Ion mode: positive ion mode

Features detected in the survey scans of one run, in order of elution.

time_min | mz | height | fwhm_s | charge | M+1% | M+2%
16.69 | 537.509 | 2.9e1 | 4 | - | - | -
16.69 | 667.579 | 2.4e1 | 5 | - | - | -
16.69 | 649.652 | 1.9e1 | 4 | - | - | -
16.69 | 478.431 | 1.2e1 | 7 | - | - | -
16.69 | 758.712 | 1.0e1 | 5 | - | - | -
16.70 | 563.531 | 3.1e1 | 4 | - | - | -
16.70 | 551.528 | 2.9e1 | 4 | - | - | -
16.70 | 575.512 | 2.7e1 | 6 | - | - | -
16.70 | 518.468 | 2.1e1 | 4 | - | - | -
16.70 | 693.688 | 2.0e1 | 5 | - | - | -
16.70 | 416.300 | 1.8e1 | 4 | - | - | -
16.70 | 625.662 | 1.5e1 | 5 | - | - | -
16.71 | 526.538 | 2.5e1 | 5 | - | - | -
16.71 | 619.444 | 1.8e1 | 3 | - | - | -
16.72 | 676.662 | 3.8e1 | 7 | - | - | -
16.72 | 399.305 | 3.5e1 | 10 | - | - | -
16.72 | 539.523 | 3.3e1 | 3 | - | - | -
16.72 | 570.584 | 2.1e1 | 3 | - | - | -
16.72 | 509.460 | 1.3e1 | 3 | - | - | -
16.73 | 593.567 | 4.5e1 | 4 | - | - | -
16.73 | 658.616 | 4.0e1 | 7 | - | - | -
16.73 | 443.339 | 2.9e1 | 5 | - | - | -
16.73 | 571.475 | 2.3e1 | 6 | - | - | -
16.73 | 102.130 | 2.1e1 | 5 | - | - | -
16.73 | 675.650 | 2.1e1 | 4 | - | - | -
16.73 | 407.325 | 1.7e1 | 4 | - | - | -
16.73 | 635.623 | 3.3e1 | 3 | - | - | -
16.73 | 927.222 | 1.5e1 | 4 | - | - | -
16.74 | 632.604 | 5.3e1 | 4 | - | - | -
16.74 | 678.679 | 4.2e1 | 13 | - | - | -
16.74 | 625.199 | 4.0e1 | 7 | 1 | 63 | -
16.74 | 549.506 | 3.3e1 | 4 | - | - | -
16.75 | 623.618 | 3.7e1 | 6 | - | - | -
16.75 | 672.630 | 3.4e1 | 6 | - | - | -
16.75 | 589.536 | 3.4e1 | 7 | - | - | -
16.75 | 704.684 | 2.8e1 | 9 | - | - | -
16.75 | 491.430 | 1.8e1 | 3 | - | - | -
16.75 | 673.509 | 1.6e1 | 5 | - | - | -
16.75 | 479.426 | 1.6e1 | 5 | - | - | -
16.76 | 506.452 | 1.9e1 | 5 | - | - | -
16.77 | 638.207 | 3.8e1 | 4 | - | - | -
16.77 | 574.535 | 3.5e1 | 14 | - | - | -
16.77 | 565.533 | 3.3e1 | 4 | - | - | -
16.77 | 649.636 | 3.2e1 | 5 | - | - | -
16.77 | 589.526 | 3.0e1 | 3 | - | - | -
16.77 | 698.634 | 2.4e1 | 6 | - | - | -
16.77 | 730.703 | 2.2e1 | 5 | - | - | -
16.77 | 335.273 | 9.1e0 | 9 | - | - | -
16.78 | 415.286 | 4.4e1 | 4 | - | - | -
16.78 | 619.585 | 3.9e1 | 4 | - | - | -
16.78 | 690.669 | 3.1e1 | 3 | - | - | -
16.78 | 611.513 | 2.5e1 | 5 | - | - | -
16.78 | 265.962 | 1.7e1 | 8 | - | - | -
16.78 | 499.386 | 1.1e1 | 5 | - | - | -
16.79 | 541.536 | 2.4e1 | 5 | - | - | -
16.79 | 559.486 | 2.0e1 | 6 | - | - | -
16.79 | 715.667 | 1.8e1 | 5 | - | - | -
16.79 | 380.331 | 1.6e1 | 7 | - | - | -
16.79 | 522.493 | 3.5e1 | 12 | - | - | -
16.79 | 615.551 | 3.3e1 | 4 | - | - | -
16.79 | 523.491 | 2.9e1 | 4 | - | - | -
16.79 | 627.559 | 2.4e1 | 7 | - | - | -
16.79 | 261.140 | 2.3e1 | 4 | - | - | -
16.79 | 685.621 | 2.0e1 | 9 | - | - | -
16.79 | 468.384 | 1.6e1 | 5 | - | - | -
16.79 | 640.671 | 1.5e1 | 4 | - | - | -
16.80 | 520.475 | 2.9e1 | 19 | - | - | -
16.80 | 677.651 | 2.4e1 | 5 | - | - | -
16.80 | 484.384 | 2.2e1 | 5 | - | - | -
16.80 | 102.093 | 1.5e1 | 3 | - | - | -
16.80 | 466.424 | 1.2e1 | 4 | - | - | -
16.81 | 591.547 | 4.3e1 | 15 | - | - | -
16.81 | 563.507 | 3.1e1 | 4 | - | - | -
16.81 | 535.495 | 2.9e1 | 6 | - | - | -
16.81 | 684.631 | 2.6e1 | 6 | - | - | -
16.81 | 669.586 | 2.5e1 | 6 | - | - | -
16.81 | 599.507 | 2.3e1 | 4 | - | - | -
16.81 | 509.481 | 2.2e1 | 5 | - | - | -
16.81 | 473.316 | 2.0e1 | 4 | - | - | -
16.81 | 507.456 | 1.9e1 | 4 | - | - | -
16.81 | 709.521 | 1.7e1 | 4 | - | - | -
16.81 | 170.101 | 1.6e1 | 5 | - | - | -
16.81 | 653.674 | 1.4e1 | 6 | - | - | -
16.81 | 480.434 | 1.4e1 | 5 | - | - | -
16.82 | 660.629 | 5.2e1 | 5 | - | - | -
16.82 | 554.553 | 4.7e1 | 10 | - | - | -
16.82 | 602.561 | 4.0e1 | 5 | - | - | -
16.82 | 401.287 | 3.9e1 | 7 | - | - | -
16.82 | 676.668 | 3.2e1 | 4 | - | - | -
16.82 | 561.492 | 3.2e1 | 5 | - | - | -
16.82 | 489.355 | 2.1e1 | 5 | - | - | -
16.83 | 662.643 | 4.6e1 | 3 | - | - | -
16.83 | 602.551 | 4.5e1 | 10 | - | - | -
16.83 | 630.584 | 4.1e1 | 9 | - | - | -
16.83 | 146.982 | 3.4e1 | 5 | - | - | -
16.83 | 567.563 | 3.2e1 | 4 | - | - | -
16.83 | 647.635 | 3.0e1 | 4 | - | - | -
16.83 | 642.578 | 2.9e1 | 6 | - | - | -
16.83 | 639.649 | 2.3e1 | 6 | - | - | -
16.83 | 339.348 | 1.8e1 | 8 | - | - | -
16.84 | 577.527 | 4.1e1 | 6 | - | - | -
16.84 | 510.484 | 3.2e1 | 10 | - | - | -
16.84 | 385.291 | 3.1e1 | 3 | - | - | -
16.84 | 136.021 | 1.4e1 | 9 | - | - | -
16.84 | 450.393 | 1.3e1 | 4 | - | - | -
16.84 | 624.617 | 5.1e1 | 9 | - | - | -
16.84 | 601.544 | 3.5e1 | 4 | - | - | -
16.84 | 546.484 | 2.9e1 | 4 | - | - | -
16.84 | 523.484 | 2.4e1 | 4 | - | - | -
16.84 | 261.138 | 2.0e1 | 3 | - | - | -
16.84 | 532.490 | 1.6e1 | 5 | - | - | -
16.84 | 424.352 | 1.4e1 | 4 | - | - | -
16.84 | 715.196 | 1.2e1 | 3 | - | - | -
16.85 | 638.640 | 4.5e1 | 12 | - | - | -
16.85 | 706.705 | 2.6e1 | 10 | - | - | -
16.85 | 103.955 | 2.4e1 | 9 | - | - | -
16.85 | 742.697 | 1.9e1 | 4 | - | - | -
16.85 | 694.478 | 1.5e1 | 6 | - | - | -
16.86 | 605.578 | 4.0e1 | 6 | - | - | -
16.86 | 672.610 | 3.6e1 | 4 | - | - | -
16.86 | 658.603 | 3.6e1 | 6 | - | - | -
16.86 | 521.483 | 2.3e1 | 7 | - | - | -
16.86 | 407.332 | 1.7e1 | 3 | - | - | -
16.86 | 804.582 | 1.6e1 | 3 | - | - | -
16.86 | 475.392 | 9.1e0 | 5 | - | - | -
16.86 | 725.640 | 9.1e0 | 6 | - | - | -
16.87 | 562.520 | 5.1e1 | 18 | - | - | -
16.87 | 561.517 | 3.5e1 | 3 | - | - | -
16.87 | 645.599 | 3.2e1 | 5 | - | - | -
16.87 | 627.540 | 2.6e1 | 7 | - | - | -
16.87 | 518.453 | 2.5e1 | 4 | - | - | -
16.87 | 764.514 | 2.2e1 | 4 | - | - | -
16.87 | 129.988 | 1.9e1 | 11 | - | - | -
16.88 | 563.525 | 3.9e1 | 8 | - | - | -
16.88 | 692.663 | 3.6e1 | 7 | - | - | -
16.88 | 705.700 | 1.9e1 | 5 | - | - | -
16.88 | 394.293 | 1.3e1 | 3 | - | - | -
16.89 | 614.547 | 4.0e1 | 4 | - | - | -
16.89 | 548.512 | 3.7e1 | 7 | - | - | -
16.89 | 567.559 | 3.1e1 | 4 | - | - | -
16.89 | 523.497 | 2.2e1 | 3 | - | - | -
16.89 | 839.565 | 1.0e1 | 8 | - | - | -
16.90 | 553.537 | 3.6e1 | 7 | - | - | -
16.90 | 558.483 | 2.3e1 | 13 | - | - | -
16.90 | 707.498 | 2.0e1 | 4 | - | - | -
16.90 | 513.406 | 2.0e1 | 4 | - | - | -
16.90 | 459.325 | 1.7e1 | 4 | - | - | -
16.90 | 514.527 | 1.5e1 | 9 | - | - | -
16.90 | 703.676 | 1.4e1 | 4 | - | - | -
16.90 | 500.510 | 1.3e1 | 4 | - | - | -
16.90 | 643.587 | 2.6e1 | 7 | - | - | -
16.90 | 763.516 | 2.3e1 | 4 | - | - | -
16.90 | 512.514 | 2.2e1 | 4 | - | - | -
16.90 | 111.017 | 2.2e1 | 6 | - | - | -
16.90 | 715.641 | 1.8e1 | 6 | - | - | -
16.90 | 512.414 | 1.6e1 | 4 | - | - | -
16.90 | 170.093 | 1.3e1 | 4 | - | - | -
16.91 | 550.525 | 5.2e1 | 19 | - | - | -
16.91 | 385.294 | 3.5e1 | 7 | - | - | -
16.91 | 487.353 | 3.0e1 | 5 | - | - | -
16.91 | 625.631 | 2.4e1 | 4 | - | - | -
16.91 | 657.598 | 2.2e1 | 4 | - | - | -
16.91 | 527.536 | 1.8e1 | 8 | - | - | -
16.92 | 624.620 | 4.5e1 | 5 | - | - | -
16.92 | 536.510 | 4.3e1 | 5 | - | - | -
16.92 | 623.609 | 4.0e1 | 9 | - | - | -
16.92 | 674.652 | 3.8e1 | 7 | - | - | -
16.92 | 587.516 | 3.1e1 | 5 | - | - | -
16.92 | 599.519 | 2.9e1 | 5 | - | - | -
16.92 | 571.470 | 2.6e1 | 5 | - | - | -
16.92 | 551.176 | 2.5e1 | 5 | 3 | 141 | -
16.92 | 751.518 | 2.0e1 | 3 | - | - | -
16.92 | 465.400 | 1.3e1 | 5 | - | - | -
16.93 | 445.311 | 2.9e1 | 8 | - | - | -
16.93 | 537.500 | 2.7e1 | 6 | - | - | -
16.93 | 217.106 | 2.6e1 | 17 | - | - | -
16.93 | 146.979 | 2.5e1 | 4 | - | - | -
16.93 | 129.991 | 2.0e1 | 6 | - | - | -
16.93 | 564.182 | 1.9e1 | 3 | - | - | -
16.93 | 112.085 | 1.9e1 | 3 | - | - | -
16.93 | 533.359 | 1.4e1 | 4 | - | - | -
16.93 | 591.418 | 1.2e1 | 4 | - | - | -
16.94 | 541.120 | 5.0e1 | 4 | - | - | -
16.94 | 565.533 | 4.3e1 | 5 | - | - | -
16.94 | 550.175 | 4.1e1 | 4 | - | - | -
16.94 | 660.630 | 3.9e1 | 6 | - | - | -
16.94 | 635.616 | 3.9e1 | 4 | - | - | -
16.94 | 698.630 | 2.0e1 | 4 | - | - | -
16.95 | 552.534 | 5.2e1 | 7 | - | - | -
16.95 | 619.580 | 3.9e1 | 4 | - | - | -
16.95 | 357.262 | 4.3e1 | 3 | - | - | -
16.95 | 644.584 | 4.2e1 | 8 | - | - | -
16.95 | 510.495 | 3.1e1 | 6 | - | - | -
16.95 | 399.306 | 2.8e1 | 5 | - | - | -
16.95 | 543.119 | 1.9e1 | 6 | - | - | -
16.95 | 506.469 | 1.8e1 | 9 | - | - | -
16.96 | 658.599 | 4.9e1 | 8 | - | - | -
16.96 | 617.562 | 3.3e1 | 3 | - | - | -
16.96 | 573.492 | 2.9e1 | 5 | - | - | -
16.96 | 341.265 | 1.5e1 | 4 | - | - | -
16.97 | 644.604 | 5.0e1 | 7 | - | - | -
16.97 | 579.548 | 4.5e1 | 4 | - | - | -
16.97 | 429.308 | 2.9e1 | 5 | - | - | -
16.97 | 726.643 | 2.0e1 | 4 | - | - | -
16.97 | 639.660 | 1.8e1 | 4 | - | - | -
16.97 | 102.095 | 1.8e1 | 6 | - | - | -
16.97 | 265.969 | 1.6e1 | 3 | - | - | -
16.98 | 596.605 | 5.3e1 | 6 | - | - | -
16.98 | 554.556 | 4.8e1 | 12 | - | - | -
16.98 | 605.561 | 4.6e1 | 8 | - | - | -
16.98 | 609.604 | 4.4e1 | 5 | - | - | -
16.98 | 616.577 | 4.3e1 | 5 | - | - | -
16.98 | 588.531 | 3.6e1 | 3 | - | - | -
16.98 | 535.482 | 3.4e1 | 5 | - | - | -
16.98 | 522.498 | 3.4e1 | 5 | - | - | -
16.98 | 720.720 | 2.5e1 | 4 | - | - | -
16.98 | 750.515 | 1.7e1 | 7 | - | - | -
16.98 | 790.622 | 1.5e1 | 5 | - | - | -
16.99 | 551.530 | 3.8e1 | 4 | - | - | -
17.00 | 664.656 | 5.2e1 | 4 | - | - | -
17.00 | 357.259 | 3.9e1 | 3 | - | - | -
17.00 | 559.487 | 2.3e1 | 4 | - | - | -
17.00 | 331.218 | 1.6e1 | 4 | - | - | -
17.01 | 590.562 | 5.4e1 | 5 | - | - | -
17.01 | 575.521 | 3.2e1 | 5 | - | - | -
17.01 | 628.562 | 3.2e1 | 3 | - | - | -
17.01 | 537.510 | 3.1e1 | 10 | - | - | -
17.01 | 672.631 | 3.7e1 | 10 | 1 | 51 | -
17.01 | 393.297 | 3.7e1 | 3 | - | - | -
17.01 | 613.541 | 3.6e1 | 4 | - | - | -
17.01 | 512.521 | 3.1e1 | 7 | - | - | -
17.01 | 507.447 | 2.3e1 | 3 | - | - | -
17.01 | 722.722 | 1.6e1 | 4 | - | - | -
17.01 | 591.402 | 1.5e1 | 4 | - | - | -
17.02 | 548.498 | 4.1e1 | 4 | - | - | -
17.02 | 733.715 | 1.9e1 | 5 | - | - | -
17.03 | 610.618 | 4.7e1 | 7 | - | - | -
17.03 | 551.517 | 3.4e1 | 5 | - | - | -
17.03 | 494.466 | 1.9e1 | 7 | - | - | -
17.03 | 471.355 | 1.5e1 | 5 | - | - | -
17.04 | 360.326 | 5.0e1 | 3 | - | - | -
17.04 | 401.286 | 4.4e1 | 4 | - | - | -
17.04 | 698.657 | 3.9e1 | 7 | - | - | -
17.04 | 584.600 | 2.6e1 | 4 | - | - | -
17.05 | 697.645 | 4.3e1 | 3 | - | - | -
17.05 | 960.562 | 4.3e1 | 4 | - | - | -
17.05 | 747.551 | 3.2e1 | 5 | - | - | -
17.05 | 954.602 | 2.4e1 | 6 | - | - | -
17.05 | 597.477 | 1.1e1 | 5 | - | - | -
17.06 | 619.588 | 4.1e1 | 3 | - | - | -
17.06 | 649.635 | 4.0e1 | 3 | - | - | -
17.06 | 284.182 | 3.9e1 | 3 | - | - | -
17.06 | 146.979 | 3.7e1 | 5 | - | - | -
17.06 | 626.554 | 2.8e1 | 5 | - | - | -
17.06 | 533.476 | 2.4e1 | 4 | - | - | -
17.06 | 526.411 | 1.7e1 | 7 | - | - | -
17.06 | 565.545 | 4.9e1 | 4 | - | - | -
17.06 | 392.304 | 3.1e1 | 4 | - | - | -
17.06 | 686.432 | 2.4e1 | 4 | - | - | -
17.06 | 303.311 | 2.4e1 | 4 | - | - | -
17.06 | 105.953 | 1.2e1 | 7 | - | - | -
17.07 | 663.473 | 3.5e1 | 5 | - | - | -
17.07 | 341.271 | 3.3e1 | 3 | - | - | -
17.08 | 671.607 | 3.5e1 | 12 | - | - | -
17.08 | 765.511 | 2.4e1 | 4 | - | - | -
17.09 | 524.504 | 4.8e1 | 11 | - | - | -
17.09 | 702.676 | 3.9e1 | 3 | - | - | -
17.09 | 103.957 | 2.5e1 | 10 | - | - | -
17.09 | 112.088 | 2.0e1 | 3 | - | - | -
17.10 | 663.647 | 4.3e1 | 5 | - | - | -
17.10 | 750.517 | 3.0e1 | 5 | - | - | -
17.10 | 517.422 | 2.8e1 | 3 | - | - | -
17.10 | 519.452 | 2.1e1 | 5 | - | - | -
17.11 | 579.555 | 5.1e1 | 6 | - | - | -
17.11 | 551.526 | 4.6e1 | 12 | - | - | -
17.11 | 690.673 | 4.4e1 | 6 | - | - | -
17.11 | 510.482 | 4.1e1 | 9 | - | - | -
17.11 | 586.524 | 3.9e1 | 5 | - | - | -
17.11 | 684.627 | 3.3e1 | 6 | - | - | -
17.11 | 556.572 | 3.1e1 | 5 | - | - | -
17.11 | 485.381 | 1.8e1 | 6 | - | - | -
17.12 | 563.531 | 3.8e1 | 6 | - | - | -
17.12 | 625.639 | 2.8e1 | 6 | - | - | -
17.12 | 714.691 | 2.7e1 | 7 | - | - | -
17.12 | 752.515 | 1.3e1 | 5 | - | - | -
17.12 | 591.550 | 4.9e1 | 11 | - | - | -
17.12 | 633.610 | 4.4e1 | 6 | - | - | -
17.12 | 547.483 | 4.3e1 | 9 | - | - | -
17.12 | 572.489 | 4.2e1 | 5 | - | - | -
17.12 | 555.565 | 3.1e1 | 12 | - | - | -
17.12 | 545.466 | 3.0e1 | 3 | - | - | -
17.12 | 737.570 | 2.7e1 | 4 | - | - | -
17.12 | 521.476 | 2.6e1 | 7 | - | - | -
17.12 | 452.408 | 2.2e1 | 3 | - | - | -
17.13 | 565.533 | 5.0e1 | 3 | - | - | -
17.13 | 563.521 | 4.3e1 | 9 | - | - | -
17.13 | 399.307 | 4.0e1 | 6 | - | - | -
17.13 | 419.315 | 3.9e1 | 6 | - | - | -
17.13 | 494.460 | 3.4e1 | 6 | 1 | 50 | -
17.13 | 407.326 | 2.3e1 | 6 | - | - | -
17.13 | 112.085 | 1.9e1 | 5 | - | - | -
17.13 | 505.445 | 1.8e1 | 6 | - | - | -
17.13 | 402.294 | 1.5e1 | 5 | - | - | -
17.14 | 665.666 | 4.0e1 | 3 | - | - | -
17.14 | 640.572 | 3.0e1 | 5 | - | - | -
17.14 | 511.494 | 2.1e1 | 5 | - | - | -
17.14 | 491.419 | 1.8e1 | 4 | - | - | -
17.14 | 736.730 | 1.8e1 | 5 | - | - | -
17.15 | 522.489 | 4.6e1 | 15 | - | - | -
17.15 | 534.496 | 4.4e1 | 16 | - | - | -
17.15 | 217.105 | 3.7e1 | 10 | - | - | -
17.15 | 542.567 | 2.3e1 | 4 | - | - | -
17.15 | 746.564 | 1.9e1 | 10 | - | - | -
17.15 | 261.129 | 1.6e1 | 6 | - | - | -
17.15 | 660.495 | 1.6e1 | 6 | - | - | -
17.15 | 725.690 | 1.5e1 | 5 | - | - | -
17.16 | 686.641 | 4.4e1 | 10 | - | - | -
17.16 | 718.695 | 4.1e1 | 3 | - | - | -
17.16 | 535.493 | 3.6e1 | 8 | - | - | -
17.16 | 533.472 | 3.1e1 | 3 | - | - | -
17.16 | 685.634 | 3.0e1 | 3 | - | - | -
17.16 | 484.373 | 2.2e1 | 3 | - | - | -
17.17 | 510.501 | 3.7e1 | 5 | - | - | -
17.17 | 522.497 | 3.5e1 | 4 | - | - | -
17.17 | 322.291 | 1.8e1 | 3 | - | - | -
17.17 | 105.955 | 1.3e1 | 5 | - | - | -
17.17 | 577.530 | 5.1e1 | 5 | - | - | -
17.17 | 682.622 | 4.1e1 | 7 | - | - | -
17.17 | 357.267 | 3.9e1 | 4 | - | - | -
17.17 | 443.334 | 3.9e1 | 14 | - | - | -
17.17 | 546.490 | 3.8e1 | 3 | - | - | -
17.17 | 526.421 | 3.1e1 | 6 | - | - | -
17.17 | 724.664 | 2.8e1 | 6 | - | - | -
17.18 | 588.544 | 5.4e1 | 12 | - | - | -
17.18 | 567.562 | 5.1e1 | 4 | - | - | -
17.18 | 401.286 | 4.9e1 | 3 | - | - | -
17.18 | 702.673 | 3.9e1 | 3 | - | - | -
17.18 | 716.690 | 3.4e1 | 9 | - | - | -
17.18 | 521.480 | 3.0e1 | 5 | - | - | -
17.18 | 544.471 | 2.4e1 | 8 | - | - | -
17.19 | 694.669 | 4.7e1 | 5 | - | - | -
17.19 | 558.488 | 3.3e1 | 6 | - | - | -
17.19 | 136.025 | 1.3e1 | 7 | - | - | -
17.20 | 661.631 | 3.5e1 | 5 | - | - | -
17.20 | 537.497 | 3.3e1 | 4 | - | - | -
17.21 | 642.588 | 4.9e1 | 11 | - | - | -
17.21 | 560.512 | 4.5e1 | 3 | - | - | -
17.21 | 419.322 | 4.4e1 | 4 | - | - | -
17.21 | 615.548 | 4.2e1 | 8 | - | - | -
17.21 | 696.632 | 3.8e1 | 6 | - | - | -
17.21 | 406.334 | 3.1e1 | 6 | - | - | -
17.21 | 368.388 | 3.0e1 | 6 | - | - | -
17.21 | 393.305 | 2.0e1 | 12 | - | - | -
17.22 | 600.521 | 5.1e1 | 5 | - | - | -
17.22 | 642.579 | 4.4e1 | 7 | - | - | -
17.22 | 102.127 | 4.2e1 | 10 | - | - | -
17.22 | 613.534 | 2.7e1 | 4 | - | - | -
17.22 | 464.397 | 2.0e1 | 5 | - | - | -
17.23 | 510.491 | 4.3e1 | 4 | - | - | -
17.23 | 146.984 | 4.1e1 | 4 | - | - | -
17.23 | 539.523 | 4.0e1 | 6 | - | - | -
17.23 | 670.599 | 3.9e1 | 5 | - | - | -
17.23 | 663.643 | 3.6e1 | 7 | - | - | -
17.23 | 500.506 | 1.5e1 | 4 | - | - | -
17.23 | 745.727 | 1.3e1 | 4 | - | - | -
17.23 | 633.613 | 4.9e1 | 5 | - | - | -
17.23 | 635.624 | 4.8e1 | 3 | - | - | -
17.23 | 443.328 | 4.2e1 | 17 | - | - | -
17.23 | 520.471 | 3.6e1 | 10 | - | - | -
17.23 | 792.590 | 3.0e1 | 6 | - | - | -
17.23 | 625.538 | 2.7e1 | 4 | - | - | -
17.23 | 533.475 | 2.5e1 | 3 | - | - | -
17.23 | 543.445 | 1.9e1 | 5 | - | - | -
17.23 | 569.462 | 1.4e1 | 4 | - | - | -
17.24 | 524.512 | 5.2e1 | 3 | - | - | -
17.24 | 601.527 | 4.4e1 | 8 | - | - | -
17.24 | 573.502 | 3.7e1 | 4 | - | - | -
17.24 | 495.453 | 1.8e1 | 5 | - | - | -
17.24 | 527.423 | 1.5e1 | 5 | - | - | -
17.25 | 421.333 | 4.3e1 | 5 | - | - | -
17.25 | 665.664 | 3.6e1 | 4 | - | - | -
17.26 | 399.312 | 4.5e1 | 10 | - | - | -
17.26 | 704.681 | 4.5e1 | 3 | - | - | -
17.26 | 401.283 | 4.3e1 | 5 | - | - | -
17.26 | 546.498 | 3.5e1 | 7 | - | - | -
17.26 | 112.088 | 2.5e1 | 5 | - | - | -
17.27 | 567.553 | 4.7e1 | 11 | - | - | -
17.27 | 656.597 | 4.6e1 | 12 | - | - | -
17.27 | 391.283 | 3.4e1 | 3 | - | - | -
17.27 | 521.467 | 2.6e1 | 4 | - | - | -
17.27 | 261.131 | 2.4e1 | 5 | - | - | -
17.27 | 147.934 | 1.1e1 | 9 | - | - | -
17.28 | 536.520 | 4.8e1 | 4 | - | - | -
17.28 | 629.562 | 4.4e1 | 6 | - | - | -
17.28 | 572.480 | 3.9e1 | 4 | - | - | -
17.28 | 445.306 | 3.6e1 | 5 | - | - | -
17.28 | 482.472 | 2.9e1 | 2 | - | - | -
17.28 | 731.496 | 2.9e1 | 5 | - | - | -
17.28 | 547.498 | 2.5e1 | 3 | - | - | -
17.28 | 584.611 | 2.3e1 | 5 | - | - | -
